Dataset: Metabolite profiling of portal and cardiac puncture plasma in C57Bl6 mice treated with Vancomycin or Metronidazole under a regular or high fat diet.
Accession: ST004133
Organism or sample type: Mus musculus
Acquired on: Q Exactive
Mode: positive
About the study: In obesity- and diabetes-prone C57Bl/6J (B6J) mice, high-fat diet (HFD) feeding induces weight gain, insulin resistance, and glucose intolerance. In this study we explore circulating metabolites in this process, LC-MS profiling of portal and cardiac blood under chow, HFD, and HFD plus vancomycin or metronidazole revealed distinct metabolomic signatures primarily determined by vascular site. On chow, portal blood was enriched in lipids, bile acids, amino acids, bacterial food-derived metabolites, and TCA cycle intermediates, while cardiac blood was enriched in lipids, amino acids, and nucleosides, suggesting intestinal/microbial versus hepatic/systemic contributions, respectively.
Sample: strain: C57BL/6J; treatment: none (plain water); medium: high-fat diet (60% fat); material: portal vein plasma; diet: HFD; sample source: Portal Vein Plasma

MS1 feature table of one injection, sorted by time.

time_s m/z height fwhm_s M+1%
327 155.053 5.1e5 3 -
327 260.051 2.7e5 5 14
327 465.166 2.2e5 3 18
327 563.065 1.7e5 7 -
328 205.067 2.0e6 4 7
328 215.092 1.7e6 76 -
328 248.062 7.1e5 3 10
328 342.137 4.0e5 1 -
328 226.109 2.2e5 5 8
328 222.096 8.7e5 14 -
328 216.084 7.2e5 74 -
328 181.052 5.1e5 5 10
328 708.142 8.8e5 4 35
328 312.128 2.4e5 4 -
328 451.154 2.0e5 3 18
329 697.985 4.2e5 6 15
329 524.706 3.1e5 8 -
329 204.086 1.0e6 14 -
330 214.084 2.1e5 9 -
330 112.050 2.5e5 5 -
330 698.486 1.8e5 7 -
330 226.081 1.4e6 5 10
330 774.536 1.2e6 3 52
330 140.106 2.3e5 13 -
330 402.267 1.8e5 6 -
330 86.282 1.8e5 3 -
330 80.024 1.4e6 4 -
330 781.586 4.1e5 4 -
330 524.371 3.3e5 9 24
330 772.520 1.8e5 3 -
331 668.463 5.3e5 8 -
331 588.409 4.0e5 9 61
332 151.096 7.1e5 70 -
332 788.515 1.9e5 5 -
332 508.356 1.9e5 4 49
332 83.168 1.7e5 3 -
332 525.040 2.1e5 6 -
332 668.965 4.0e5 8 17
332 505.024 3.8e5 7 -
332 367.235 2.0e5 4 26
332 372.256 1.8e5 5 -
333 790.531 1.8e6 3 52
333 577.740 1.9e5 5 -
333 724.521 2.1e6 3 48
333 344.225 1.9e6 6 -
333 327.199 3.0e5 6 16
333 792.546 2.0e6 3 46
333 80.024 1.2e6 3 -
333 387.355 1.7e5 4 27
334 136.061 8.3e5 2 -
334 428.246 2.1e5 9 25
334 784.608 1.7e5 6 -
334 360.336 1.0e6 4 24
334 345.229 3.3e5 5 -
334 505.358 3.0e5 7 50
334 749.018 2.1e5 8 -
334 669.467 1.7e5 6 -
334 562.376 1.7e5 5 -
334 74.096 2.4e6 2 -
334 385.086 1.7e6 4 16
334 782.598 1.1e6 5 51
334 780.581 7.6e5 9 -
334 388.391 4.2e5 3 32
334 558.393 2.4e5 7 -
334 85.393 1.7e5 3 -
335 267.153 5.5e5 7 13
335 559.388 2.6e5 9 60
335 79.022 9.1e5 1 -
335 186.075 3.6e5 13 -
335 639.944 3.0e5 9 49
335 79.024 1.8e5 3 -
335 754.567 2.6e6 4 48
335 719.998 2.9e5 8 -
335 84.945 2.8e5 3 -
335 762.499 2.6e5 4 -
335 84.943 2.1e5 3 -
336 750.536 2.2e6 4 46
336 639.442 4.5e5 8 -
336 756.577 3.4e5 5 31
336 558.727 2.2e5 6 -
337 728.552 5.7e5 4 53
337 719.496 3.6e5 7 38
337 332.307 2.8e5 6 -
337 485.677 2.3e5 8 -
337 771.561 1.8e5 6 -
337 726.537 6.2e5 4 47
337 738.501 2.2e5 3 53
337 342.370 1.9e5 3 28
337 539.716 2.0e5 4 -
338 700.522 5.5e5 3 45
338 539.047 3.6e5 7 85
338 610.421 3.1e5 8 37
338 745.492 3.1e5 3 59
338 486.011 2.0e5 7 -
338 307.163 1.9e5 3 -
338 742.532 1.5e6 3 49
338 758.598 6.1e5 3 45
339 690.977 3.1e5 7 17
339 366.289 5.3e5 4 24
339 610.923 2.4e5 7 -
339 185.127 6.4e5 5 -
339 581.329 2.7e5 3 33
340 730.568 1.6e6 3 49
340 504.335 1.9e5 5 -
340 771.031 1.8e5 7 -
340 732.583 7.0e5 3 43
340 760.613 2.0e5 5 58
341 80.024 1.0e6 2 -
341 428.186 2.0e5 4 25
341 716.516 1.7e6 3 40
341 690.475 4.1e5 9 -
341 677.241 3.1e5 4 35
341 348.323 2.2e5 6 31
341 571.425 2.1e5 3 64
341 704.552 2.4e5 3 51
341 770.529 1.7e5 7 54
342 270.314 4.4e5 3 20
342 519.699 4.0e5 7 88
342 702.537 3.0e5 7 43
342 573.068 1.9e5 8 136
342 226.142 2.7e5 8 18
342 214.084 2.2e5 4 -
342 661.455 3.5e5 8 36
343 81.017 2.3e6 20 3
343 340.355 1.5e6 5 24
343 254.158 3.2e5 13 -
343 496.216 3.0e5 9 -
343 553.722 3.2e5 9 87
344 500.352 4.1e5 7 75
344 130.158 1.3e6 30 -
344 80.024 1.0e6 2 -
344 661.957 2.9e5 8 -
344 262.178 3.6e5 6 -
345 468.438 4.3e5 4 43
345 361.271 6.0e5 4 27
345 374.339 3.8e5 4 -
345 621.298 2.7e5 4 33
345 335.092 4.1e5 6 -
345 742.011 1.9e5 7 -
346 157.060 3.6e5 4 -
346 581.402 2.3e5 8 62
346 130.158 1.8e6 2 -
347 417.072 1.8e5 3 -
347 712.488 3.2e5 8 -
347 535.044 2.2e5 7 -
347 240.088 1.9e5 11 -
347 368.422 2.4e6 3 28
347 198.184 4.7e5 70 -
347 481.005 2.4e5 6 69
347 280.088 1.9e5 6 -
348 130.158 2.3e6 2 -
348 440.407 8.2e5 3 35
348 112.050 6.3e5 5 5
348 195.031 6.1e5 14 -
348 346.308 1.5e6 4 24
348 258.107 5.4e5 5 14
348 534.375 3.8e5 8 82
348 312.324 3.8e5 7 23
348 615.175 2.5e5 3 45
348 587.744 2.0e5 8 85
348 515.207 1.8e5 3 21
349 516.191 9.4e5 5 30
349 712.990 2.4e5 8 49
349 632.936 1.8e5 8 -
349 173.091 2.9e5 5 -
349 593.438 1.8e5 4 85
349 228.267 9.8e5 5 -
349 342.370 8.5e5 5 24
349 139.049 3.1e5 1 -
349 632.435 2.6e5 9 -
350 166.071 1.1e6 1 -
350 340.391 5.0e5 3 24
350 122.096 3.5e5 48 -
351 515.027 4.0e5 8 14
351 136.042 2.0e5 4 -
351 372.241 1.9e5 3 29
351 388.251 1.5e6 5 19
351 683.969 2.2e5 8 17
351 603.415 1.7e5 9 -
352 188.053 3.6e5 3 7
352 515.362 3.1e5 7 -
352 139.049 1.2e6 2 7
352 683.467 2.8e5 8 -
352 568.396 2.4e5 9 103
352 603.289 2.2e5 3 26
352 763.521 1.8e5 8 -
352 258.277 5.6e5 3 18
353 139.049 1.0e6 2 -
353 472.272 4.9e5 7 24
353 312.360 4.9e5 3 24
353 242.283 3.1e5 3 20
353 337.209 1.9e5 3 22
353 244.077 1.0e6 5 9
353 300.287 5.3e5 4 19
353 734.501 2.2e5 9 38
353 203.052 6.4e5 6 6
353 211.043 2.1e5 7 -
353 214.084 2.0e5 9 -
354 318.277 2.9e5 5 27
354 186.221 2.8e5 16 14
354 328.318 2.0e5 4 -
354 298.344 2.0e5 4 -
354 200.236 1.6e6 3 15
354 169.075 2.1e5 4 -
354 277.087 1.9e5 5 -
355 495.680 2.9e5 7 -
355 212.117 8.6e5 3 13
355 302.303 3.0e5 3 25
355 314.339 1.8e5 6 -
355 430.386 4.2e5 3 28
355 271.204 2.9e5 3 19
355 735.003 2.0e5 8 21
356 348.323 6.3e5 5 24
356 654.447 2.2e5 8 67
356 570.116 1.5e6 3 28
356 245.184 9.5e5 4 12
356 549.050 3.1e5 8 -
356 496.014 2.1e5 8 -
356 246.093 3.2e5 4 -
357 112.050 6.0e5 1 -
357 284.329 5.9e5 3 20
357 226.142 3.7e5 6 14
357 549.384 2.8e5 8 51
357 216.031 1.4e6 4 7
357 230.246 9.4e5 3 14
357 583.406 2.3e5 8 -
357 615.450 1.9e5 4 33
357 215.249 1.9e5 3 -
357 530.372 1.7e5 6 59
358 463.472 3.6e5 3 37
358 331.037 2.5e5 4 -
358 231.169 1.7e6 4 11
358 144.981 2.4e6 22 -
358 402.355 3.4e5 3 30
358 278.246 2.2e5 3 -
358 146.979 1.5e6 22 -
358 311.051 2.7e5 4 -
359 529.703 3.7e5 5 77
359 339.204 5.4e5 3 23
359 583.072 2.7e5 5 25
359 172.205 2.2e5 3 -
359 705.481 2.1e5 7 42
359 474.253 2.1e5 3 26
359 101.070 3.7e5 6 -
360 314.303 2.4e5 3 25
361 218.047 1.4e6 4 -
361 509.157 8.8e5 4 19
361 282.046 2.3e5 6 8
362 563.724 2.5e5 8 -
362 182.189 2.8e5 4 -
362 510.355 2.7e5 8 -
362 564.059 1.9e5 7 70
363 630.164 2.2e5 2 32
363 465.811 4.7e5 3 11
363 186.221 4.8e5 3 16
363 353.220 1.8e6 3 23
363 202.215 5.7e5 3 17
363 757.015 1.8e5 4 -
364 409.063 8.0e5 3 26
364 163.132 6.4e5 70 -
364 195.148 2.3e5 4 -
364 139.020 1.9e5 3 -
364 617.092 1.7e5 3 101
364 425.037 4.2e5 3 17
364 773.154 2.6e5 2 45
364 510.690 2.0e5 7 -
364 302.212 8.8e5 3 18
364 319.220 2.0e5 5 -
364 306.240 1.8e5 3 -
365 143.153 2.7e5 40 -
365 173.200 1.8e5 31 -
365 246.093 1.7e5 3 -
365 597.747 2.1e5 5 -
365 491.008 2.0e5 5 -
366 87.055 2.5e5 27 -
366 228.267 2.6e6 3 15
366 124.086 4.7e5 27 -
366 183.091 2.0e5 3 -
366 81.017 1.2e6 6 -
366 544.713 2.4e5 6 -
366 598.081 1.7e5 5 -
367 491.343 1.7e5 3 -
367 131.162 1.7e6 1 -
367 432.277 1.3e6 5 21
367 300.197 1.2e6 3 16
367 202.052 4.1e5 4 8
367 430.227 8.6e5 3 20
367 145.169 3.0e5 65 14
367 364.119 1.7e5 1 -
367 250.078 1.3e6 5 9
367 228.096 1.3e6 3 8
367 203.051 3.4e5 2 -
368 300.287 3.9e5 3 16
368 628.323 3.5e5 4 40
368 118.086 2.6e5 3 -
368 544.378 2.5e5 7 -
368 100.111 2.5e5 67 -
368 578.400 2.1e5 6 93
368 274.089 1.9e5 3 -
368 477.167 2.4e5 3 29
368 254.210 4.7e5 3 17
368 517.302 2.4e5 5 -
369 171.185 4.4e5 37 -
369 525.031 2.3e5 5 -
369 206.080 2.2e5 3 -
369 173.106 8.2e5 4 12
369 75.099 2.7e5 30 -
369 223.106 2.1e6 4 12
369 245.088 2.7e5 4 -
369 292.225 2.0e5 3 -
369 390.654 1.8e5 3 50
370 102.127 8.7e5 27 7
370 525.365 1.9e5 5 57
370 276.197 1.7e5 3 -
370 516.298 8.6e5 6 -
370 139.122 3.9e5 30 -
370 173.077 3.1e5 6 -
370 124.075 4.0e5 3 10
371 101.070 5.0e5 13 -
371 274.181 8.7e5 3 20
371 103.053 1.8e5 1 -
371 126.021 1.0e6 1 -
371 86.059 5.4e5 4 -
371 559.052 2.4e5 3 -
371 125.985 1.7e5 10 -
372 118.064 3.7e5 3 -
372 232.062 1.7e6 3 -
372 343.121 1.6e6 2 -
372 167.015 1.4e6 1 -
372 189.122 9.1e5 2 -
372 365.102 7.7e5 2 -
372 474.202 6.7e5 2 -
372 91.053 5.0e5 1 -
372 398.161 3.6e5 2 -
372 156.056 3.0e5 2 -
373 103.053 2.6e6 1 -
373 91.053 1.1e6 1 -
373 369.381 1.0e6 2 -
373 105.064 9.4e5 1 -
374 78.045 1.5e6 2 -
374 77.037 1.4e6 1 -
374 208.042 1.2e6 2 -
374 123.060 9.3e5 3 -
374 118.064 2.1e6 3 -
374 144.080 1.5e6 3 -
374 159.928 1.7e6 3 -
374 91.053 1.3e6 2 -
374 188.021 9.2e5 2 -
375 408.224 7.6e5 4 -
375 533.192 6.8e5 2 -
375 77.037 8.5e5 2 -
376 246.071 9.7e5 2 -
376 126.065 1.4e6 1 -
376 354.135 1.0e6 4 -
377 127.018 9.3e5 3 -
377 706.096 8.1e5 2 -
377 626.075 2.0e6 2 -
377 248.166 6.3e5 2 -
378 108.011 2.4e6 3 -
378 523.045 1.1e6 4 -
378 273.017 8.4e5 3 -
378 130.158 7.9e5 8 -
378 216.084 7.5e5 19 -
378 211.062 7.2e5 2 -
378 773.069 6.5e5 2 -
378 309.179 3.9e5 2 -
378 159.928 3.0e5 2 -
378 127.021 2.0e6 4 -
378 628.071 5.4e5 2 -
378 146.979 5.0e5 8 -
378 466.327 5.0e5 2 -
378 378.044 4.4e5 2 -
378 232.168 3.8e5 2 -
378 751.087 3.3e5 1 -
378 398.030 1.6e6 5 -
378 221.091 1.2e6 3 -
378 122.096 3.5e5 16 -
378 278.209 3.3e5 1 -
378 96.371 2.2e5 1 -
378 143.048 6.7e5 3 -
378 239.147 5.3e5 11 -
378 129.020 3.4e5 3 -
378 300.199 2.6e5 17 -
378 256.174 2.2e5 8 -
378 391.281 2.1e5 18 -
378 254.034 1.8e5 2 -
378 171.079 1.7e5 2 -
379 102.127 1.2e6 8 -
379 198.184 5.5e5 19 -
379 112.050 1.8e5 2 -
379 120.047 1.7e5 1 -
379 81.017 9.8e5 4 -
379 163.132 7.1e5 21 -
379 319.109 5.0e5 3 -
379 80.024 4.9e5 13 -
379 80.020 2.5e5 6 -
379 286.272 5.2e5 3 25
379 219.075 2.1e5 3 -
379 539.706 2.1e5 1 62
379 607.750 2.0e5 4 91
